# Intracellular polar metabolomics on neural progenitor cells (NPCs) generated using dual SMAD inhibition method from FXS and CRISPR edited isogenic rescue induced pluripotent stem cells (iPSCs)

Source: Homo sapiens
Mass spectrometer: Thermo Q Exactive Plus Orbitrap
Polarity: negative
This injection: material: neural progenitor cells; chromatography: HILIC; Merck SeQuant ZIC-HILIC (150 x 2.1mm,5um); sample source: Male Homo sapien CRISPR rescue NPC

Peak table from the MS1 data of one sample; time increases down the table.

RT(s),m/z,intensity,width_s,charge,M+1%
636,93.033,5.4e5,32,-,-
636,332.969,4.0e5,14,1,8
636,372.858,1.4e5,24,-,-
636,166.017,1.0e5,46,-,-
636,156.056,9.7e4,7,-,-
636,314.887,8.4e4,26,-,-
636,135.011,7.8e4,20,-,-
636,356.862,7.6e4,30,-,-
636,185.154,7.6e4,7,-,-
636,246.956,6.9e4,12,-,-
636,384.886,3.4e5,13,1,14
636,471.066,1.2e5,10,1,16
636,410.946,1.0e5,14,-,-
636,479.151,8.5e4,10,-,-
637,218.012,2.1e5,12,-,-
637,216.928,1.7e5,39,-,-
637,422.974,1.1e5,9,-,-
637,264.952,1.1e5,6,-,-
637,402.896,8.6e4,33,-,-
637,92.974,7.9e4,42,-,-
637,122.975,7.8e4,19,-,-
637,376.914,7.2e4,11,-,-
637,227.941,7.0e4,14,-,-
638,324.919,4.7e5,13,1,4
638,323.929,8.2e4,13,-,-
639,334.958,6.4e5,7,1,6
639,352.968,1.7e5,10,-,-
639,176.943,1.2e5,27,-,-
639,148.062,9.1e4,9,-,-
639,288.898,1.1e5,13,-,-
639,493.167,7.6e4,10,1,29
640,156.935,6.5e5,14,-,-
640,400.907,1.8e5,12,1,15
640,394.924,1.0e5,9,-,-
640,246.949,9.4e4,12,-,-
640,293.534,9.2e4,12,-,-
640,200.094,8.4e4,9,-,-
640,462.863,7.1e4,13,-,-
641,228.051,2.2e5,10,1,8
642,246.062,4.5e5,9,1,10
